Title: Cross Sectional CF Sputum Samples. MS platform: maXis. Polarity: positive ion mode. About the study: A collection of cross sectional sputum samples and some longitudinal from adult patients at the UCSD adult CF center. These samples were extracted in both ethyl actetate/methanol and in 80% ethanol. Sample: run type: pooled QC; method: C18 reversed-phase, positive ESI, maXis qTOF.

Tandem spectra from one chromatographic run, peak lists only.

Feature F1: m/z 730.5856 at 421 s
184.0734 999
186.0818 150
218.9292 150
270.9755 154
307.3022 190
340.2882 180
346.0314 169
353.0147 166
386.1906 145
438.9753 157
447.9923 221
528.7250 173
595.6693 157
623.1293 154

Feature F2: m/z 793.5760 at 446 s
124.9959 105
135.0021 123
146.9798 154
184.0745 999
185.0755 164
277.3250 135
352.2828 103
421.2656 105
500.9124 103
507.8414 129
605.5546 305
666.4700 107
725.5317 107
789.5992 103

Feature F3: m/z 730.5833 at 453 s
85.1032 146
134.9999 214
140.9855 116
183.9889 112
184.0743 999
185.0790 107
239.0800 107
266.9429 118
337.2715 116
339.2951 116
381.0710 116
485.2679 112
505.8445 112
632.6188 110

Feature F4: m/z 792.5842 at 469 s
140.0712 55
146.9748 55
150.9734 60
178.1312 69
184.0726 999
339.2921 55
416.8539 57
605.5535 179
606.5580 110
607.5820 69
725.5542 84
733.5167 59
735.5300 71
792.5797 71

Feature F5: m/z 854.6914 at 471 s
125.0002 156
168.0422 156
177.8076 148
184.0725 999
185.0744 239
207.9981 156
271.1493 154
323.9746 156
349.9405 148
384.0652 148
392.7942 156
410.8203 164
797.6130 164
798.5565 170

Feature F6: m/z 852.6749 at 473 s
106.9621 74
138.0598 84
184.0719 999
286.9917 75
343.2124 70
356.9027 72
469.0370 69
533.9587 81
577.5049 95
605.6039 76
624.1328 83
629.8971 76
783.5833 102
850.6666 89

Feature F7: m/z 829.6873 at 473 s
184.0719 999
200.1352 136
245.0400 109
338.9207 107
371.2552 126
413.9205 124
418.8450 124
432.9118 128
472.2672 111
492.2031 136
768.5898 128
771.6097 126
804.5447 124
829.6909 158

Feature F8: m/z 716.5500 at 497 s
104.1050 125
117.0947 137
176.0702 122
177.1073 104
184.0718 999
185.0771 266
280.2656 102
322.8768 112
326.2756 102
438.1303 102
464.2827 133
475.7292 108
478.3169 106
538.1374 98

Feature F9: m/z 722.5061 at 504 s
53.0343 219
164.0073 263
173.0267 207
177.1141 230
184.0744 999
185.0790 234
266.2830 266
269.2218 242
337.2741 281
361.2727 479
542.4874 473
581.4921 230
585.5295 263
666.4851 384

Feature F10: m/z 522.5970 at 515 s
90.9780 127
99.1159 200
151.0125 110
175.0352 112
184.0241 103
184.0727 97
194.0071 103
268.2569 114
270.3110 136
283.8885 97
337.2102 123
392.4240 119
520.2651 193
522.5941 999

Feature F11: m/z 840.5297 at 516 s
86.0927 156
135.0008 151
146.9830 175
184.0711 999
185.0758 189
207.2248 180
238.0854 144
290.2372 142
666.4961 201
726.5533 204
749.5275 149
782.5475 232
782.5967 204
783.5734 360

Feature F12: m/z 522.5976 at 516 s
98.9873 134
125.0003 147
139.0309 138
189.0332 125
221.9844 96
237.1232 138
267.2647 120
270.3153 123
293.2014 145
343.9495 98
417.9627 100
519.2759 114
519.3696 118
522.5947 999

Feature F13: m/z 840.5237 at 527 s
88.1056 143
146.9819 308
180.0360 138
184.0720 999
185.0797 143
195.0440 139
207.9924 134
371.3753 115
659.5857 136
666.4755 269
728.6240 134
782.5663 266
783.5733 149
808.5781 141

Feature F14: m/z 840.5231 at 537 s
146.9834 87
184.0715 999
185.0781 133
185.1018 83
326.0140 95
370.0040 83
724.4918 113
782.5615 253
783.5762 166
785.5466 90
824.3788 85
836.6636 158
837.6197 117
838.6331 102

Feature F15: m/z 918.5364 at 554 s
104.1072 649
128.9539 538
303.2599 563
317.9561 546
437.9979 487
558.8223 512
675.5182 487
782.5720 999
783.5612 521
797.1533 546
804.5341 461
809.5690 589
860.3796 478
918.5296 563

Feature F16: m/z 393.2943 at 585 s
133.9886 128
148.9915 137
149.0226 999
167.0334 110
168.1065 146
179.1007 157
213.0861 106
259.0574 104
281.1849 104
315.0061 117
335.2196 123
336.1994 132
337.1843 106
393.2935 238

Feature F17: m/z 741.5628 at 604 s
140.0689 72
184.0733 999
237.2304 72
241.2522 78
260.0442 70
284.2638 88
297.2661 73
311.2953 78
314.8690 72
398.9486 74
424.7283 76
480.7248 92
681.4894 135
682.4839 163

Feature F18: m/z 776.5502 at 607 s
155.0875 143
184.0739 999
185.0773 211
185.1180 139
216.9237 149
305.2780 135
355.9611 139
370.2106 132
387.2902 310
392.2906 132
439.2262 128
505.8721 132
722.6483 132
774.5315 152

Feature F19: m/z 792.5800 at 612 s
81.0715 83
119.0168 85
146.9782 139
184.0716 999
185.0753 101
265.2485 131
339.2855 130
394.9551 91
597.2706 85
605.5504 160
733.5151 99
734.5038 100
789.6138 90
792.5823 147

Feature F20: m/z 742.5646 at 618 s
80.9481 166
119.0603 125
139.9180 146
163.0037 142
164.0077 123
184.0724 999
186.0654 150
216.9168 144
266.2576 134
343.7939 181
362.2851 123
396.8223 132
511.4031 125
535.4916 121

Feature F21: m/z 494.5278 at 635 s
175.0299 114
183.9782 116
184.8903 142
193.9737 103
206.8928 98
225.2453 98
226.9521 109
240.2680 103
243.2489 184
256.2687 157
270.2859 114
298.3190 98
326.3367 109
494.5276 999

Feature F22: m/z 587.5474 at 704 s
104.0060 59
107.9679 59
167.0417 76
216.9202 89
224.8999 75
226.9570 109
235.9557 60
255.9194 63
282.1600 62
296.8986 58
554.1337 57
584.2954 57
585.4589 58
587.5488 999

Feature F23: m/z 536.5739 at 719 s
90.9778 44
133.0582 34
134.0184 33
160.0302 34
216.9229 48
244.8406 34
281.0682 35
282.2791 112
283.2816 98
284.2940 118
285.2975 45
305.3260 37
479.3172 34
536.5754 999

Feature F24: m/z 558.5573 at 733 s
82.1096 180
82.9548 188
166.0612 185
168.0396 188
185.1503 197
210.0847 180
216.9219 559
226.9476 365
244.9815 180
307.9300 206
372.9193 203
442.8911 209
532.3749 220
558.5568 999

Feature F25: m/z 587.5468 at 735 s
104.0077 122
147.0109 166
184.8906 120
216.9178 122
218.9134 126
226.9481 164
267.0306 106
332.0933 106
352.1079 106
372.8808 120
459.2976 111
460.8454 118
585.5359 126
587.5462 999

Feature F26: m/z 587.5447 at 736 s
90.9767 144
153.8519 133
158.9654 146
185.8975 116
206.8923 218
216.9190 211
226.9534 205
288.9413 129
290.9350 139
327.7782 118
353.9230 120
408.3135 122
505.3482 154
587.5457 999

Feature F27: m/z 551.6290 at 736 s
158.9649 163
174.9351 125
179.0688 137
186.8881 119
190.0429 127
196.9837 157
209.0888 127
254.2834 121
412.9783 131
417.3407 143
482.2770 129
543.1201 157
548.6034 135
551.6268 999

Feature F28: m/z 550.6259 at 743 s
147.8700 75
151.0806 84
157.1014 75
162.9961 81
170.9665 83
216.9234 73
254.2547 70
266.1215 74
298.3426 123
313.0156 72
327.2347 75
492.7316 72
538.6120 75
550.6246 999

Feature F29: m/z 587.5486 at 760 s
120.0018 150
132.9884 131
158.9608 135
162.0514 175
184.8911 154
195.0749 133
206.8908 133
216.9208 185
226.9550 114
242.8516 112
269.2546 116
325.9821 125
395.8978 143
587.5504 999

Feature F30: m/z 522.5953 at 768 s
87.9750 75
90.9772 85
132.9872 103
151.0050 95
158.9604 77
176.0739 88
216.9228 113
226.2549 91
226.9522 102
227.9715 99
231.0856 92
494.0569 85
507.3032 106
522.5922 999

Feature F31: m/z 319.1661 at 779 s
82.9441 103
109.0633 149
140.8253 113
184.8883 105
235.0922 111
238.1084 160
262.1136 134
263.1214 128
278.1367 162
278.1420 143
289.1211 103
300.1386 111
302.1342 109
319.1656 999

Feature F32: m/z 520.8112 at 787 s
80.9501 986
90.9771 762
134.0163 712
161.0329 749
183.9001 699
190.0155 961
216.9205 849
223.9524 662
226.9592 999
241.0391 712
270.3120 674
309.9848 662
405.1987 674
464.5316 687

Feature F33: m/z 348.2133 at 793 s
107.0588 210
148.0866 508
150.0832 173
165.1139 999
166.1054 197
189.1138 466
206.1402 974
207.1300 180
230.1387 560
231.1427 269
240.1203 165
248.1447 676
249.1537 183
278.1633 192
